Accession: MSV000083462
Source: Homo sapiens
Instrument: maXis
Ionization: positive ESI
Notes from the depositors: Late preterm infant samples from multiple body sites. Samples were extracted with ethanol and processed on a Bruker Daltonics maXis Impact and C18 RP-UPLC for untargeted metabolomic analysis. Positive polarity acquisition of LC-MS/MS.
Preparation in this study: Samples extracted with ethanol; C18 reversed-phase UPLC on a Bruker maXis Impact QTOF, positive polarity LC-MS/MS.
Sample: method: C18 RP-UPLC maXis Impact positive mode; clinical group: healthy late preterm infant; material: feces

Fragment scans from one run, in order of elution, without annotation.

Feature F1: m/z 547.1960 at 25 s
338.110;231
337.105;1000
233.078;205

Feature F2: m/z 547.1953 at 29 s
338.109;176
337.105;1000
233.079;131

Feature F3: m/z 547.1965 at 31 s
338.109;146
337.106;1000
233.078;154

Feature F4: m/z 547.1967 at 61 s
338.108;203
337.106;1000
233.080;147
149.060;41

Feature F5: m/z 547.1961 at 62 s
338.108;192
337.106;1000
233.080;168

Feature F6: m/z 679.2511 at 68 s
366.141;191
365.136;1000
338.108;117
337.105;487

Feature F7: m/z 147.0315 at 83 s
106.038;50
105.035;1000
95.050;303
77.039;195

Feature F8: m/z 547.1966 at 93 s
338.108;175
337.105;1000
233.079;154

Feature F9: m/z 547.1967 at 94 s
338.111;153
337.105;1000
233.079;168

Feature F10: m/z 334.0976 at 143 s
215.023;46
150.063;115
149.060;1000
105.033;307

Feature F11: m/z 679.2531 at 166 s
366.140;242
365.136;1000
338.109;119
337.106;543

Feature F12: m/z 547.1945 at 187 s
338.108;194
337.106;1000
233.079;161

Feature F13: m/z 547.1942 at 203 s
338.108;219
337.106;1000
233.079;123

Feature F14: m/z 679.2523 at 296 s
366.141;282
365.135;1000
338.109;115
337.104;513

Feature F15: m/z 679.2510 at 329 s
366.141;224
365.137;1000
338.110;99
337.105;458

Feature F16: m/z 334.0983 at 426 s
215.022;143
197.011;55
150.064;107
149.061;1000
106.037;75
105.034;369

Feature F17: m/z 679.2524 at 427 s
366.140;229
365.137;1000
338.109;85
337.105;402

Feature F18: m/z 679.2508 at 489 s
367.144;57
366.140;224
365.137;1000
338.109;102
337.106;583

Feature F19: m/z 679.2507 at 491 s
366.139;232
365.137;1000
338.107;99
337.105;534

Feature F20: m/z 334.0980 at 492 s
197.008;48
150.062;75
149.060;1000
105.034;354

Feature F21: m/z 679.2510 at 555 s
367.142;44
366.141;209
365.137;1000
338.109;90
337.105;515

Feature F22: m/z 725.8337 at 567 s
725.835;1000
679.464;61
621.415;56
612.419;43
563.375;58
525.854;66
525.343;83
505.334;93
496.838;86
496.330;100
467.816;45
467.313;132
447.288;100
438.793;82
438.276;70
409.265;179
389.249;42
380.254;79
337.106;117
233.178;60
175.134;100
117.090;71

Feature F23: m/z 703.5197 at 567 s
365.133;393
365.093;48
337.104;163
185.076;82
184.073;1000
184.045;74
175.130;93
157.123;62
117.090;138
99.081;96

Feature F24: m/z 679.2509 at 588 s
366.140;247
365.137;1000
338.111;113
337.104;558

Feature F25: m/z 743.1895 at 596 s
737.497;920
680.475;373
679.456;665
621.427;552
525.351;505
505.344;439
496.831;458
438.290;750
409.768;415
389.250;679
351.225;472
337.099;1000
175.135;585
137.109;363
99.081;439

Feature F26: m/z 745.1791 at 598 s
745.180;1000
738.527;55
737.499;74
680.454;49
621.426;63
612.412;41
563.374;55
554.875;41
554.376;65
505.341;41
496.330;72
467.308;71
447.293;48
438.786;67
438.287;73
409.269;73
389.253;58
380.252;41
337.105;70
186.121;75
175.133;54
117.090;69

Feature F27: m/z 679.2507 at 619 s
367.141;53
366.139;263
365.136;1000
338.108;81
337.105;544

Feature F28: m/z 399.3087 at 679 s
399.309;1000
397.297;50
353.676;61
352.679;116
264.098;58
147.120;67
115.965;106

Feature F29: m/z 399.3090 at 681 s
399.308;1000
353.176;48
352.674;68
264.100;49
133.972;43
115.964;78

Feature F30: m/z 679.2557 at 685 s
366.139;311
365.137;1000
338.110;114
337.105;468

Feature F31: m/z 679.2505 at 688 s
366.139;188
365.137;1000
338.110;123
337.105;526
117.961;50

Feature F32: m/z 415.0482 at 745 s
284.031;42
283.026;260
265.015;76
239.001;169
226.893;42
212.983;75
195.011;102
150.987;91
150.064;63
149.060;1000
106.036;61
105.033;300

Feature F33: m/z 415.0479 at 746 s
283.027;220
239.002;218
230.996;53
220.990;63
212.985;131
195.014;65
194.976;50
177.000;77
168.996;69
150.985;113
150.064;111
149.060;1000
105.034;364
